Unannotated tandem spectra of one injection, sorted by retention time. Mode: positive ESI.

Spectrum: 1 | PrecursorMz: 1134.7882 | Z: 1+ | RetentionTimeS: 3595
m/z;Relative
612.822;70
630.717;734
648.781;65
792.916;79
954.906;231
971.051;138
971.953;899
972.964;600
974.009;139
1116.975;1000

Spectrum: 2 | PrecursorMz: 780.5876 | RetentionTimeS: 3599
m/z;Relative
184.074;394
264.269;204
265.273;151
387.290;543
388.294;1000
389.297;692
391.322;350
392.293;143
393.297;199
639.573;694

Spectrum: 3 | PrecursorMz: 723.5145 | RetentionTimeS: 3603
m/z;Relative
146.982;618
184.074;1000
185.078;304
186.078;199
340.005;90
577.520;177
598.555;120
599.499;147

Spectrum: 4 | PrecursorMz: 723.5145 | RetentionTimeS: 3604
m/z;Relative
184.094;111
577.755;81
598.714;108
599.643;1000
625.700;45
664.632;117
665.727;51
678.783;51
705.935;105
706.589;146

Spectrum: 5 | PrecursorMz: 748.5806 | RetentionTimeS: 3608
m/z;Relative
184.010;323
605.657;89
606.750;211
607.641;1000

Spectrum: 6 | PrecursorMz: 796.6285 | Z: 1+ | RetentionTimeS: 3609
m/z;Relative
184.050;623
613.643;107
655.702;1000
737.630;484

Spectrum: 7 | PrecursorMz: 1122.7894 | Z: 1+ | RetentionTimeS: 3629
m/z;Relative
600.812;55
618.739;732
636.837;66
780.879;117
798.816;46
942.971;178
960.859;150
1104.924;1000

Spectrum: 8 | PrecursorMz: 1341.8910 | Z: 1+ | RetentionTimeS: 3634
m/z;Relative
691.524;234
774.975;308
789.053;298
957.855;280
1120.191;275
1121.066;320
1139.062;236
1179.942;328
1306.165;258
1323.993;1000

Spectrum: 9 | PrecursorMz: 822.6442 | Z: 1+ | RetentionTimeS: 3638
m/z;Relative
183.994;630
184.996;51
639.659;140
681.679;1000
763.602;553

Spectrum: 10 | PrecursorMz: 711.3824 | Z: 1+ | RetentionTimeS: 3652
m/z;Relative
319.367;272
337.364;1000
340.033;260
564.648;196
565.671;86
586.648;196
587.632;96
692.655;51
694.267;558

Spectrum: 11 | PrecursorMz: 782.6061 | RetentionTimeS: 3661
m/z;Relative
389.398;257
390.382;445
391.401;241
392.395;792
393.348;1000
394.343;422
599.631;158
641.703;150
723.625;884
764.725;221

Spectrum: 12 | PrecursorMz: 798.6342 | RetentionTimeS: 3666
m/z;Relative
184.007;1000
184.989;150
657.669;158
738.643;147
739.597;97

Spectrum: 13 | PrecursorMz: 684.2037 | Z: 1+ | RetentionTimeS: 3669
m/z;Relative
149.045;332
221.085;459
225.044;333
239.096;198
281.052;178
285.010;235
341.019;927
355.071;749
359.029;1000
429.090;425

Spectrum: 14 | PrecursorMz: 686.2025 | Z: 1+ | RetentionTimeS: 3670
m/z;Relative
149.045;674
221.085;713
225.044;581
341.018;937
343.016;993
355.071;758
357.068;759
359.029;1000
360.030;595
361.027;998

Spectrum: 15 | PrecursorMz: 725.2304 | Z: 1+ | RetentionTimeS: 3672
m/z;Relative
184.031;122
361.393;158
364.304;489
365.360;266
600.667;699
601.657;1000
627.773;533
666.631;782
681.717;194
707.715;139

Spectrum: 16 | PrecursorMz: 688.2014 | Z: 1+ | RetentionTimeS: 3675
m/z;Relative
149.045;503
221.085;394
223.081;381
343.016;902
357.069;762
359.033;411
361.027;1000
362.028;401
363.025;388
431.088;393

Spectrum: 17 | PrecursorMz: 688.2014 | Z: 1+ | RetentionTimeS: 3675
m/z;Relative
343.107;133
357.111;202
358.111;102
359.187;142
429.142;172
430.165;239
431.154;1000
432.185;599
433.159;872
671.739;102

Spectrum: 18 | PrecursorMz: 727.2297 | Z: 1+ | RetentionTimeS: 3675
m/z;Relative
601.580;73
602.718;219
603.625;169
628.721;103
667.738;316
668.720;272
669.758;83
683.647;1000
684.690;637
709.866;253

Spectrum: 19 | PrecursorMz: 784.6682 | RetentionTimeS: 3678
m/z;Relative
146.982;164
184.074;1000
264.269;52
579.535;83
601.517;167
725.508;131

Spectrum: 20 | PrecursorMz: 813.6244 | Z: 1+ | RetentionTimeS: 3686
m/z;Relative
183.986;1000
184.984;123
752.648;44
753.659;246
754.649;64
794.776;52
795.837;45

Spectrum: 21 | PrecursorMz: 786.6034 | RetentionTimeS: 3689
m/z;Relative
184.002;1000
645.740;101
726.620;167
727.602;68
768.735;57

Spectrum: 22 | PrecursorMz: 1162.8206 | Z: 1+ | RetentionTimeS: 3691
m/z;Relative
542.635;126
552.492;114
676.794;141
811.881;141
836.441;110
861.026;130
998.980;429
1000.062;719
1001.022;1000
1145.122;213

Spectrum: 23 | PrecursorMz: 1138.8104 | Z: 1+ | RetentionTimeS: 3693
m/z;Relative
632.707;154
633.737;335
634.716;357
652.737;66
795.890;45
796.863;68
958.941;133
976.147;62
976.929;91
1120.902;1000

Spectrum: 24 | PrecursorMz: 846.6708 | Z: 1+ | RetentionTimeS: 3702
m/z;Relative
184.015;296
661.706;877
663.776;83
705.682;341
723.706;75
786.634;86
787.652;1000
788.710;685
803.673;411
828.891;112

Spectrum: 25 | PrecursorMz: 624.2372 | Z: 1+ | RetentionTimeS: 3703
m/z;Relative
149.045;419
207.033;115
221.085;1000
225.044;695
239.096;413
281.052;289
295.104;389
299.063;281
355.071;92
369.123;124

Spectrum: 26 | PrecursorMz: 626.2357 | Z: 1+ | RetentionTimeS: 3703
m/z;Relative
149.045;544
221.085;1000
222.085;277
223.081;410
225.044;706
226.044;226
227.040;302
239.095;424
295.104;279
297.102;224

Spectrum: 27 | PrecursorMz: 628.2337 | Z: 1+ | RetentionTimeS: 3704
m/z;Relative
221.054;194
222.075;160
223.054;309
295.077;151
297.118;341
341.330;354
371.154;358
372.153;205
373.148;249
611.116;1000

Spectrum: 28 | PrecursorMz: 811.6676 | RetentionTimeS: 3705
m/z;Relative
183.975;337
627.633;185
628.621;114
751.638;1000
752.586;542
793.763;71

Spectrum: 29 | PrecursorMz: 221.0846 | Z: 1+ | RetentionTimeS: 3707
m/z;Relative
73.098;611
113.030;83
117.019;152
135.053;134
149.168;98
163.102;127
165.016;358
179.054;74
203.179;1000
209.016;92

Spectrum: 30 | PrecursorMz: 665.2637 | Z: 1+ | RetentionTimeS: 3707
m/z;Relative
342.422;140
552.458;54
553.529;177
607.517;82
608.562;365
609.567;1000
630.755;144
646.823;107
647.754;290
648.684;538

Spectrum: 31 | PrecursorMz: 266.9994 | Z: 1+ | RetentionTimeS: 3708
m/z;Relative
123.048;264
169.057;243
189.170;146
203.256;170
211.167;198
221.860;153
225.131;244
231.187;451
249.241;1000
250.916;281

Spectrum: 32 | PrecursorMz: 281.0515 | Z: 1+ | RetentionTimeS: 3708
m/z;Relative
133.063;162
205.161;226
207.162;242
222.154;157
235.060;131
239.223;367
263.244;1000
264.252;322
265.079;159
266.914;156

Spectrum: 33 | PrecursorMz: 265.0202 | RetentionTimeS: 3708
m/z;Relative
222.977;179
223.978;117
224.980;12
248.986;13
265.020;1000

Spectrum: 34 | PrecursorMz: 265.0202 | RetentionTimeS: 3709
m/z;Relative
81.112;231
97.046;196
98.981;285
133.118;298
151.191;265
165.147;1000
173.117;256
206.152;669
223.177;507
248.268;354

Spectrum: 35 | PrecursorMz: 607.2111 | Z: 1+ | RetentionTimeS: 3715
m/z;Relative
265.269;60
266.323;65
495.412;130
551.417;1000
588.684;203
589.741;177

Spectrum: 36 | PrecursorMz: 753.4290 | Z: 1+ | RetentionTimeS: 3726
m/z;Relative
361.398;146
392.393;536
393.448;325
414.350;150
612.749;105
628.689;835
629.760;334
709.679;1000
710.664;573
735.799;146

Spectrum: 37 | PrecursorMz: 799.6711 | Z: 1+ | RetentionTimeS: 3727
m/z;Relative
184.054;1000
185.037;51
658.745;103
781.788;153

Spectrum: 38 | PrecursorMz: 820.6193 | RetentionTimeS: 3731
m/z;Relative
184.040;1000
504.471;68
552.535;81
635.825;48
678.140;45
679.553;62
760.650;77
761.720;375

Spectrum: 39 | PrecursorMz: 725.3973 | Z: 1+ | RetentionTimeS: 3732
m/z;Relative
333.355;245
340.003;234
351.385;1000
707.818;59
708.440;352

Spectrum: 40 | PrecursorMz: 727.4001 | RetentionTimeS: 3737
m/z;Relative
333.397;347
340.087;264
341.152;111
342.093;403
351.436;951
353.432;584
453.462;100
629.816;68
709.858;168
710.555;1000

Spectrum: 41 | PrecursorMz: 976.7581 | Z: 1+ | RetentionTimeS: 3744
m/z;Relative
632.769;83
633.833;289
634.764;286
652.768;108
796.784;43
958.852;1000

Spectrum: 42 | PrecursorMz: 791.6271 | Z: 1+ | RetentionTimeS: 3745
m/z;Relative
184.074;1000
185.077;285
186.078;164

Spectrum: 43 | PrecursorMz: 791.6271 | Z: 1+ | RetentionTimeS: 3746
m/z;Relative
184.045;1000
185.024;296
186.011;165

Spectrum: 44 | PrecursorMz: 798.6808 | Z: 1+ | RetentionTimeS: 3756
m/z;Relative
183.994;1000
184.971;162
618.646;118
656.714;60
657.740;761
738.630;129
739.576;252
754.595;71
755.608;124
780.714;542

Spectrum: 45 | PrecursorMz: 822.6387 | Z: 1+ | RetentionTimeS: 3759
m/z;Relative
184.017;1000
639.736;53
681.696;127
762.753;165
763.733;498
779.686;172

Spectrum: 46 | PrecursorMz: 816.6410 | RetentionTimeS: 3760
m/z;Relative
184.008;1000
185.020;278
186.103;68
631.745;140
757.641;230
773.742;59
798.906;98

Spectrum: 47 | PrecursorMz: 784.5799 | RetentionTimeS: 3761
m/z;Relative
184.006;130
392.373;54
393.382;62
601.621;171
643.695;68
724.691;193
725.642;1000

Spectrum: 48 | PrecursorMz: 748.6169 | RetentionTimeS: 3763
m/z;Relative
183.966;1000
184.983;214
185.973;81
364.275;78
607.644;354
624.691;45

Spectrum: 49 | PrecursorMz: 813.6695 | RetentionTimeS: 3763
m/z;Relative
183.994;1000
184.976;70
628.599;87
629.625;128
630.618;52
672.705;65
752.649;107
753.642;739
754.621;252
795.866;98

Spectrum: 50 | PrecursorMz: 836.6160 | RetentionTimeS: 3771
m/z;Relative
146.982;298
184.074;1000
631.567;155
653.546;454
777.535;217
836.611;141

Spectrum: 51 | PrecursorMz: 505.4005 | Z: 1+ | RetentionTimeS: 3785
m/z;Relative
123.127;436
417.358;346
431.497;340
445.504;779
446.406;513
447.511;1000
455.697;947
461.721;322
486.736;718
496.970;673

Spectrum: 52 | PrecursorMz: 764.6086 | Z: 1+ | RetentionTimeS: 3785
m/z;Relative
125.000;59
184.074;1000
185.077;239
186.078;92
294.316;111

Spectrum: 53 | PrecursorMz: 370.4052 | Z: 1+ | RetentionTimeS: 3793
m/z;Relative
338.413;1000
339.407;143
352.417;964

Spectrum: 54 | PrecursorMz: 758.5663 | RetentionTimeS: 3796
m/z;Relative
183.950;1000
281.015;113
429.134;76
503.149;134
504.426;46
617.629;294
698.666;75
699.686;75
739.777;44
740.800;56

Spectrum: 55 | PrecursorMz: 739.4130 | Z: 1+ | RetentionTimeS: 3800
m/z;Relative
340.030;272
347.394;323
365.355;1000
720.973;57
722.300;421

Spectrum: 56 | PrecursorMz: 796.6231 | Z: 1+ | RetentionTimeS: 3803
m/z;Relative
184.013;585
264.266;437
265.270;339
614.809;208
615.755;1000
616.754;283
617.795;161
633.773;285
736.702;164
737.663;197

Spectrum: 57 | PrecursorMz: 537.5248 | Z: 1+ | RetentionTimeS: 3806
m/z;Relative
127.073;167
141.031;245
155.119;248
169.180;191
225.159;418
239.245;184
263.242;357
281.202;1000
297.259;424
519.777;702

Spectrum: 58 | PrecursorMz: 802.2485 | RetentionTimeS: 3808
m/z;Relative
183.997;1000
185.052;95
659.790;68
660.713;747
661.748;156
759.482;57
783.827;132
784.834;41

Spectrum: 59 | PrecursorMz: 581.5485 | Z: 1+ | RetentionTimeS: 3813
m/z;Relative
239.195;178
240.193;92
257.261;50
267.230;111
268.241;85
313.292;713
562.808;55
563.653;1000

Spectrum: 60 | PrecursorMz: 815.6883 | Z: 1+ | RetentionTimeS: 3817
m/z;Relative
184.017;1000
184.999;224
185.997;57
797.740;221

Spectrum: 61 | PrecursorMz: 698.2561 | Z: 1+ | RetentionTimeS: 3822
m/z;Relative
149.045;564
207.033;134
221.085;1000
225.044;790
239.096;411
281.052;388
295.104;303
299.063;381
355.071;100
369.123;118

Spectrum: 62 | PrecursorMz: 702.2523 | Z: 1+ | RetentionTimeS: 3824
m/z;Relative
149.045;956
151.042;475
221.085;827
222.085;466
223.082;808
225.044;1000
226.044;519
227.040;896
239.096;424
301.060;465

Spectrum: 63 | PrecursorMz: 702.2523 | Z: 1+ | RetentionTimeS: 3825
m/z;Relative
221.081;427
223.070;485
295.115;355
296.136;325
297.128;655
370.218;302
371.197;789
372.193;381
373.167;351
685.122;1000

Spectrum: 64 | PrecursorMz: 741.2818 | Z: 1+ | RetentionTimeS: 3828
m/z;Relative
595.866;160
600.058;223
600.843;568
681.708;1000
682.674;450
683.787;193
698.879;221
722.928;380
723.935;619
732.680;307

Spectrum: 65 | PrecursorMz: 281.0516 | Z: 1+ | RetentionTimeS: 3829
m/z;Relative
97.098;70
151.098;69
153.098;146
179.193;113
198.128;124
207.153;349
239.090;78
263.250;1000
267.034;587
269.025;221

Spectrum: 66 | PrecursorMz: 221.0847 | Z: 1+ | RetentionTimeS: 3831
m/z;Relative
109.124;400
125.102;556
164.165;488
164.961;1000
179.080;917
203.194;812
207.101;365
208.987;229

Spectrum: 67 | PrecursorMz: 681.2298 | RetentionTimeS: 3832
m/z;Relative
429.319;162
575.558;167
576.527;121
618.739;123
620.660;164
622.790;185
625.560;528
662.781;1000
663.685;786
664.589;305

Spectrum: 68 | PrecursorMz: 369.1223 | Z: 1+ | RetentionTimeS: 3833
m/z;Relative
147.066;149
149.045;1000
167.056;177
225.044;44
281.052;390
299.062;408

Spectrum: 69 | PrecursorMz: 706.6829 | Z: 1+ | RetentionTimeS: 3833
m/z;Relative
184.074;1000
580.362;43

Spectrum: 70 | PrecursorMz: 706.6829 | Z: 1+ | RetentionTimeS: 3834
m/z;Relative
184.039;1000
453.375;85
565.765;218
579.560;307
580.487;576
630.848;627
646.597;78
648.763;696
688.866;278
689.781;217

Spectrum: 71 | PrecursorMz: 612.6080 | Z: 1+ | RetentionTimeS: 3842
m/z;Relative
264.287;1000
557.524;65

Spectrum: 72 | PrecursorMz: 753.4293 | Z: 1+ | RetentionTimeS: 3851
m/z;Relative
340.001;247
361.380;354
379.375;1000
735.689;90
736.448;236

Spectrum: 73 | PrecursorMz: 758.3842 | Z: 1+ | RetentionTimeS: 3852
m/z;Relative
184.074;1000
339.290;132
367.322;173
395.353;77
758.386;67

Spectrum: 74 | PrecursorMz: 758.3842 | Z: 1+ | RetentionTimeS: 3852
m/z;Relative
184.001;556
339.319;146
364.274;406
367.339;307
390.343;150
392.304;1000
395.475;135
420.362;793
698.654;128
740.751;295

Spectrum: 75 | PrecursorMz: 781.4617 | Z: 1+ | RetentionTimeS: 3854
m/z;Relative
120.966;203
146.982;428
164.009;302
184.074;1000
404.306;146
413.312;130
597.484;218
598.492;138
737.545;198
738.552;114

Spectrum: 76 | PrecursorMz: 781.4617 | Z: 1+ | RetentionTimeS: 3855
m/z;Relative
389.362;380
390.451;195
392.367;910
393.321;444
420.439;258
721.598;1000
722.730;630
737.638;910
738.665;488
762.854;265

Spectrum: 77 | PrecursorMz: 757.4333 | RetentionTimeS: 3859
m/z;Relative
184.172;216
342.073;91
573.704;134
574.727;77
616.727;62
697.660;1000
698.654;484
738.754;182
739.755;270
740.562;282

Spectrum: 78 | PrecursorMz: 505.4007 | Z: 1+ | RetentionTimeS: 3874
m/z;Relative
123.055;535
151.123;916
179.201;434
375.267;414
459.777;706
469.401;702
486.764;602
488.520;1000
496.655;968
497.411;430

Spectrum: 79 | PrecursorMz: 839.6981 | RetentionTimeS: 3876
m/z;Relative
184.016;1000
762.797;73
779.843;121
780.851;313
792.791;131
821.789;292

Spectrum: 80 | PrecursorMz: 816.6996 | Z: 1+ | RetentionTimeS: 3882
m/z;Relative
184.003;1000
185.003;260
186.017;110
757.757;85
798.800;233

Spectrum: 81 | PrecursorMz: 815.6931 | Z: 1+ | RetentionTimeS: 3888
m/z;Relative
183.998;1000
185.001;174
186.006;45
797.840;204

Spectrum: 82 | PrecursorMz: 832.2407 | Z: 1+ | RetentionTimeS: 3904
m/z;Relative
149.045;338
221.085;468
225.044;204
281.052;413
285.010;290
299.062;418
341.019;224
355.071;1000
359.029;244
415.038;237

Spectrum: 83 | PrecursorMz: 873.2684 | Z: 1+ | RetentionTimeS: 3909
m/z;Relative
184.004;380
490.479;137
599.626;115
687.794;418
688.931;104
812.075;89
813.627;1000
814.785;402
854.971;296
855.972;193

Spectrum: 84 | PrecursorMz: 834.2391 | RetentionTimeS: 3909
m/z;Relative
149.045;304
184.074;235
221.085;342
225.043;174
281.053;298
282.051;163
299.063;339
355.071;1000
356.072;488
357.068;645

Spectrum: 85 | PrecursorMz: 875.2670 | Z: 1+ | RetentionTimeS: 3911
m/z;Relative
104.107;69
120.966;90
164.009;82
184.074;1000
185.077;77
213.131;57
507.114;67
638.206;61
733.607;186
734.617;146

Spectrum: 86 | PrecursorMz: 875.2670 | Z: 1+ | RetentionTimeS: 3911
m/z;Relative
184.099;142
637.614;407
639.516;107
733.732;1000
734.685;415
751.854;114
815.865;250
816.726;266
831.879;964
832.890;540

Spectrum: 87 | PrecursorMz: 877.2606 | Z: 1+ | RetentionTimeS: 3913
m/z;Relative
251.075;384
252.162;186
639.560;149
735.776;1000
736.799;468
817.757;307
818.750;329
833.828;405
834.841;161
859.946;168

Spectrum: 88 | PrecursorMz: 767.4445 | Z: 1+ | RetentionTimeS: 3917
m/z;Relative
339.963;158
375.411;370
393.418;1000
626.690;206
707.663;195
708.659;90
711.628;63
748.695;57
749.861;228
750.558;182

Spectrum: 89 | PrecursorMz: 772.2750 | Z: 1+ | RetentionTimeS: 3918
m/z;Relative
149.045;483
207.033;114
221.085;1000
225.044;674
239.096;428
281.052;373
295.104;279
299.062;359
355.071;121
369.123;116

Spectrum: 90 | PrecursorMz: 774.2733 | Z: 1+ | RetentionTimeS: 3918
m/z;Relative
149.045;574
184.074;227
221.085;1000
222.086;272
223.081;265
225.043;700
239.095;417
281.052;317
295.104;201
299.062;287

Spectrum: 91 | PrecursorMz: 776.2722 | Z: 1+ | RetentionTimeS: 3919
m/z;Relative
149.045;778
184.074;687
221.085;1000
222.085;521
223.082;803
225.044;794
226.044;314
227.040;484
239.095;444
301.060;335

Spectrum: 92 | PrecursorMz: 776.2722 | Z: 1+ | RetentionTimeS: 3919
m/z;Relative
221.092;815
223.102;661
295.124;507
296.135;480
297.147;833
370.218;494
371.196;1000
372.197;486
652.731;493
759.372;701

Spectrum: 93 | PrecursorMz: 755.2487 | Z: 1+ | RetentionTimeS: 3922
m/z;Relative
146.982;1000
161.008;82
174.153;78
184.074;660
238.742;82
549.487;293
550.489;128
571.471;670
572.471;243
630.612;112

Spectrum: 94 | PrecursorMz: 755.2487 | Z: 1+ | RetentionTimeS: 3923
m/z;Relative
571.663;219
572.608;122
614.746;174
624.832;83
630.773;85
695.558;1000
696.593;473
711.743;79
736.938;214
737.843;221

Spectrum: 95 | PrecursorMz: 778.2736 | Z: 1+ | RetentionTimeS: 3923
m/z;Relative
146.982;210
184.074;706
185.077;116
652.593;57
653.605;1000
654.612;289

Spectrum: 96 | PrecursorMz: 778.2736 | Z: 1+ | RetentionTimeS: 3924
m/z;Relative
221.049;174
223.036;306
297.102;305
298.113;188
371.139;312
372.164;260
373.157;292
653.758;1000
654.719;505
761.114;345

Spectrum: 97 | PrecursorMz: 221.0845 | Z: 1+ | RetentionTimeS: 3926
m/z;Relative
73.108;250
123.086;83
137.137;128
147.117;83
161.084;238
165.121;443
193.185;225
203.137;1000
204.160;306
207.091;114

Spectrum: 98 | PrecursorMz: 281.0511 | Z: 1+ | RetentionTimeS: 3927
m/z;Relative
123.129;65
169.103;60
181.192;54
207.159;245
221.174;90
235.183;195
245.288;217
263.146;1000
264.161;145
267.064;80

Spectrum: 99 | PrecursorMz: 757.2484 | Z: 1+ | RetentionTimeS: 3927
m/z;Relative
146.982;339
184.074;1000
185.079;45
551.500;105
573.485;100
574.495;69

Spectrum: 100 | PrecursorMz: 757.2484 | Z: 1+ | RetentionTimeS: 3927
m/z;Relative
184.044;187
573.582;108
625.931;89
672.871;73
697.590;1000
698.622;376
699.743;42
738.876;127
739.887;269

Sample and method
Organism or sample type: Homo sapiens
Mass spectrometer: LTQ Orbitrap Velos
Time: 24 h
Material: primary lung fibroblasts
Treatment: mock infection (no virus)
Method: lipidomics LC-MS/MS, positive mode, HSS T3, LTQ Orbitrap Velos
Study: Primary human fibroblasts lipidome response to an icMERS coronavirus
